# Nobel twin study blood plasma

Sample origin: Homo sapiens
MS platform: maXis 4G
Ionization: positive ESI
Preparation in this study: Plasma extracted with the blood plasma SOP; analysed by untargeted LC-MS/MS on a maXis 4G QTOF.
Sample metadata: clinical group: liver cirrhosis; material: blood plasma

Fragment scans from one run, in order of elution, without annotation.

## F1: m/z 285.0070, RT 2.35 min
<mz>117.057 143.072 145.051 223.971 225.969 265.983 266.983 267.979 268.986 285.008</mz>
<intensity>30 31 12 28 70 42 27 100 14 15</intensity>

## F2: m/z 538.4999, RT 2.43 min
<mz>76.970 256.108 295.152 401.117 404.493 416.342 498.491 507.495 508.236 523.014</mz>
<intensity>17 18 18 17 19 17 69 100 22 18</intensity>

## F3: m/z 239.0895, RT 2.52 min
<mz>117.933 125.093 136.986 141.959 144.970 156.998 198.957 213.971 223.134 239.091</mz>
<intensity>10 10 8 9 10 8 9 12 8 100</intensity>

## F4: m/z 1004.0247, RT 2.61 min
<mz>123.082 131.080 132.985 358.832 395.990 502.883 657.866 943.997 944.168 944.982</mz>
<intensity>15 11 13 12 14 11 11 100 12 33</intensity>

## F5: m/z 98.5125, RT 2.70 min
<mz>87.004 88.021 96.010</mz>
<intensity>100 12 44</intensity>

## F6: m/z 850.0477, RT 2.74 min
<mz>227.925 276.973 343.046 451.949 563.953 773.230 808.001 809.001 810.013 850.051</mz>
<intensity>6 8 5 5 5 5 100 13 4 25</intensity>

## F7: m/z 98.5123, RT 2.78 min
<mz>76.019 77.999 82.997 87.004 96.011 96.130</mz>
<intensity>50 33 31 100 30 11</intensity>

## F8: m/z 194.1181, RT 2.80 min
<mz>128.958 133.108 133.923 136.047 150.051 154.123 176.045 180.041 184.957 194.120</mz>
<intensity>16 16 20 16 17 24 16 20 17 100</intensity>

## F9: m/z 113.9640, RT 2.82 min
<mz>100.905 113.964</mz>
<intensity>7 100</intensity>

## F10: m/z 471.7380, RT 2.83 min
<mz>86.097 87.098 132.102 133.107 159.090 296.156 324.143 397.188 397.688 463.236</mz>
<intensity>100 12 52 11 7 14 7 21 14 7</intensity>

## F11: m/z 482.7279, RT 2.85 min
<mz>86.098 110.069 201.080 229.094 280.136 306.117 313.897 348.909 416.749 482.727</mz>
<intensity>23 14 10 10 12 12 11 11 11 100</intensity>

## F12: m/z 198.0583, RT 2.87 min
<mz>130.067 165.020 167.101 173.984 179.106 180.045 181.053 183.988 195.077 198.061</mz>
<intensity>11 14 12 11 13 38 25 14 14 100</intensity>

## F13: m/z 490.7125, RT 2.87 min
<mz>130.064 202.135 249.112 250.193 319.949 425.663 429.031 458.194 465.065 490.710</mz>
<intensity>16 20 18 16 19 18 20 19 17 100</intensity>

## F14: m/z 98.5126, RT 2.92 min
<mz>87.005 96.008 97.009</mz>
<intensity>100 92 16</intensity>

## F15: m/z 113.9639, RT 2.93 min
<mz>90.947 113.964</mz>
<intensity>15 100</intensity>

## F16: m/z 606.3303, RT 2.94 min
<mz>159.092 242.198 245.188 342.117 396.190 407.256 484.742 531.766 540.796 606.328</mz>
<intensity>23 7 6 5 7 12 6 5 11 100</intensity>

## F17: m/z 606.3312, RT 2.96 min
<mz>86.098 159.089 170.059 173.126 245.075 405.213 407.257 430.030 540.785 606.329</mz>
<intensity>10 10 10 7 9 11 25 7 12 100</intensity>

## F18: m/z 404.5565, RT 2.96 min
<mz>86.097 130.064 132.102 159.090 225.167 226.168 297.172 361.702 379.258 396.193</mz>
<intensity>100 57 62 65 28 20 25 19 55 17</intensity>

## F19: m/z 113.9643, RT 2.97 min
<mz>90.941 100.944 113.964</mz>
<intensity>8 17 100</intensity>

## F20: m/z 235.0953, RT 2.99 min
<mz>84.961 121.099 134.094 144.078 151.058 158.096 211.068 222.010 228.961 235.094</mz>
<intensity>32 19 34 18 26 25 18 17 18 100</intensity>

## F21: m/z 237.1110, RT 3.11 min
<mz>76.067 119.085 124.964 150.975 154.942 172.995 191.115 207.079 220.030 237.111</mz>
<intensity>10 10 12 9 9 8 8 12 11 100</intensity>

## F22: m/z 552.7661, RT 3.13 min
<mz>86.098 115.960 133.969 190.232 385.922 395.488 478.207 507.497 526.992 527.475</mz>
<intensity>100 51 41 26 23 30 40 43 90 35</intensity>

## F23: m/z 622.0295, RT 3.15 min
<mz>228.908 274.934 287.945 311.950 332.941 351.951 393.972 477.981 540.008 622.030</mz>
<intensity>3 3 3 4 3 3 5 3 11 100</intensity>

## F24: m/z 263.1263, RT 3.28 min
<mz>127.083 151.076 154.989 173.013 202.089 202.112 223.007 248.046 252.066 263.129</mz>
<intensity>13 16 9 13 10 14 13 10 12 100</intensity>

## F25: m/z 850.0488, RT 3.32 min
<mz>212.162 212.916 228.911 241.955 319.927 543.969 807.928 808.005 809.008 850.052</mz>
<intensity>4 5 4 4 4 4 6 100 14 17</intensity>

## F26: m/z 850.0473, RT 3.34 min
<mz>212.909 227.924 274.953 299.926 319.927 359.946 675.986 807.998 809.005 850.050</mz>
<intensity>6 6 5 8 5 10 10 100 17 24</intensity>

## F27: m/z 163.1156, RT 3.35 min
<mz>77.006 97.997 99.061 105.933 108.082 115.039 119.087 127.091 128.047 163.114</mz>
<intensity>36 48 36 39 35 43 43 48 44 100</intensity>

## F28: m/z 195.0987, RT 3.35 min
<mz>95.084 123.039 135.042 135.116 137.058 137.087 150.933 155.032 168.052 195.098</mz>
<intensity>9 12 15 8 8 7 7 10 12 100</intensity>

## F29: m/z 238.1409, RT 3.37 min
<mz>85.064 97.067 118.919 131.068 133.089 135.039 137.099 146.963 219.136 238.145</mz>
<intensity>12 13 11 10 13 12 10 11 11 100</intensity>

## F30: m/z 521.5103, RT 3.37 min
<mz>141.092 296.938 312.981 343.118 400.939 480.493 498.501 507.500 508.003 519.155</mz>
<intensity>25 22 21 36 23 36 85 100 31 25</intensity>

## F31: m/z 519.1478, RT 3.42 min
<mz>149.052 229.047 229.921 343.114 344.119 468.449 498.489 507.498 512.055 519.144</mz>
<intensity>4 8 4 100 28 4 13 10 4 66</intensity>

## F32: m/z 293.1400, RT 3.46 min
<mz>181.088 199.123 211.084 212.092 227.118 238.914 253.126 286.135 287.136 293.140</mz>
<intensity>42 30 44 30 57 39 28 40 32 100</intensity>

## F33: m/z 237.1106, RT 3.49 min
<mz>83.014 157.013 158.038 176.028 177.096 188.045 195.092 204.065 215.050 237.114</mz>
<intensity>23 10 12 13 17 12 11 15 17 100</intensity>

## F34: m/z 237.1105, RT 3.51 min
<mz>108.089 115.007 152.019 163.081 164.123 165.045 178.088 212.003 218.129 219.169</mz>
<intensity>48 51 49 60 100 78 62 51 57 51</intensity>

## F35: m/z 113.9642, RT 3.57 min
<mz>90.942 97.067 102.020 108.959 113.964</mz>
<intensity>12 5 7 7 100</intensity>

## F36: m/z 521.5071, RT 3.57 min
<mz>237.079 254.063 258.038 259.098 263.153 272.946 347.911 498.494 507.502 516.502</mz>
<intensity>23 25 23 26 22 24 22 32 100 23</intensity>

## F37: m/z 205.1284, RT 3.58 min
<mz>128.990 134.986 141.034 158.012 159.118 163.076 178.109 187.138 188.151 205.130</mz>
<intensity>10 8 8 7 22 13 9 8 7 100</intensity>

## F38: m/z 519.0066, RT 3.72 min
<mz>166.053 286.088 291.006 442.168 442.481 484.956 498.500 498.996 507.494 507.999</mz>
<intensity>14 17 16 18 20 15 100 43 36 23</intensity>

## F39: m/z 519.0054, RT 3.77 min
<mz>167.939 190.926 223.101 314.073 375.139 439.983 454.651 462.262 472.044 498.495</mz>
<intensity>22 18 21 17 17 21 17 89 18 100</intensity>

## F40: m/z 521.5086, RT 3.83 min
<mz>199.032 229.056 245.000 367.101 465.125 498.496 498.999 507.447 507.487 519.281</mz>
<intensity>16 18 22 20 19 100 18 19 41 20</intensity>

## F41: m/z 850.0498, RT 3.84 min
<mz>228.914 246.918 299.934 340.928 419.993 543.958 807.998 809.008 810.006 850.047</mz>
<intensity>5 6 4 4 4 6 100 18 5 21</intensity>

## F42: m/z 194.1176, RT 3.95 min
<mz>92.944 131.954 131.971 134.085 148.069 149.052 170.000 177.083 181.102 194.115</mz>
<intensity>19 20 16 16 20 17 16 22 20 100</intensity>

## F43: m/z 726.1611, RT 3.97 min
<mz>387.076 469.064 470.079 483.095 487.085 543.112 708.148 709.157 710.157 711.154</mz>
<intensity>10 11 10 18 24 12 100 26 48 23</intensity>

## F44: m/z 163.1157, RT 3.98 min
<mz>75.026 81.069 115.942 125.041 127.099 128.095 139.075 148.062 149.976 163.113</mz>
<intensity>32 34 22 31 61 26 25 43 26 100</intensity>

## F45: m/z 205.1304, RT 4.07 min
<mz>75.021 77.006 84.959 133.020 149.130 158.025 163.117 179.003 185.046 205.130</mz>
<intensity>13 15 11 12 12 13 58 15 12 100</intensity>

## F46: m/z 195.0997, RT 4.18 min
<mz>89.062 135.045 136.969 138.070 139.113 166.093 169.081 181.066 193.119</mz>
<intensity>34 100 49 32 31 53 25 42 27</intensity>

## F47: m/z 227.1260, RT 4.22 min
<mz>108.042 116.042 153.083 163.118 164.034 183.131 203.055 205.012 209.157 227.127</mz>
<intensity>9 12 10 10 9 9 11 9 10 100</intensity>

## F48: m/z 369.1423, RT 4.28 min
<mz>102.090 123.043 148.078 156.089 273.112 295.177 337.081 337.120 367.187 367.210</mz>
<intensity>37 36 67 30 30 33 55 100 40 45</intensity>

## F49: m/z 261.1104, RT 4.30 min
<mz>85.064 128.048 145.068 174.996 179.104 185.034 197.081 241.077 256.960 261.111</mz>
<intensity>13 14 15 12 11 11 11 10 16 100</intensity>

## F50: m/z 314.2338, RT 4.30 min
<mz>144.105 157.054 184.109 225.050 227.118 241.167 255.163 272.112 275.121 314.231</mz>
<intensity>13 12 11 13 14 11 12 13 11 100</intensity>

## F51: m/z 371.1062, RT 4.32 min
<mz>135.015 148.076 149.084 228.007 228.082 259.043 268.127 357.078 369.199 371.110</mz>
<intensity>3 44 5 4 4 4 4 5 11 100</intensity>

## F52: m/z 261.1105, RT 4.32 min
<mz>114.054 124.123 145.071 151.053 156.949 189.094 203.054 214.035 233.085 261.112</mz>
<intensity>7 11 13 8 10 9 8 7 7 100</intensity>

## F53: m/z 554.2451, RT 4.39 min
<mz>261.005 271.206 407.115 424.701 425.141 443.146 444.142 445.125 463.145 554.247</mz>
<intensity>20 48 20 19 24 28 30 22 21 100</intensity>

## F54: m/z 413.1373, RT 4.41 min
<mz>109.068 142.938 143.026 144.933 253.199 254.201 255.204 317.245 351.163 413.143</mz>
<intensity>7 100 6 13 15 21 8 6 11 29</intensity>

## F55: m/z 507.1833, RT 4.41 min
<mz>113.964 136.922 142.939 195.958 211.933 213.160 425.121 443.142 459.099 484.170</mz>
<intensity>21 33 34 23 24 23 22 100 23 28</intensity>

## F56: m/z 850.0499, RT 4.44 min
<mz>200.144 245.936 292.924 319.932 576.907 675.983 808.001 809.007 810.015 850.054</mz>
<intensity>5 7 9 6 6 12 100 24 8 16</intensity>

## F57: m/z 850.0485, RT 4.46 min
<mz>175.991 212.916 227.927 247.928 319.930 431.947 676.001 808.003 809.021 850.045</mz>
<intensity>5 5 7 6 7 8 9 100 24 14</intensity>

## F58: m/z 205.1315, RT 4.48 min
<mz>84.957 163.031 163.116 166.089 178.120 179.121 180.974 181.026 205.129</mz>
<intensity>10 16 21 5 30 17 15 18 100</intensity>

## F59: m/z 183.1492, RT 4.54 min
<mz>106.941 124.084 141.961 147.072 156.016 156.140 157.144 159.025 159.970 183.151</mz>
<intensity>16 15 30 23 18 67 26 17 55 100</intensity>

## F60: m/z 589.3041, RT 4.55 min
<mz>184.075 297.123 303.136 323.144 346.190 392.198 404.203 421.240 466.239 589.308</mz>
<intensity>29 23 22 25 44 24 26 28 36 100</intensity>
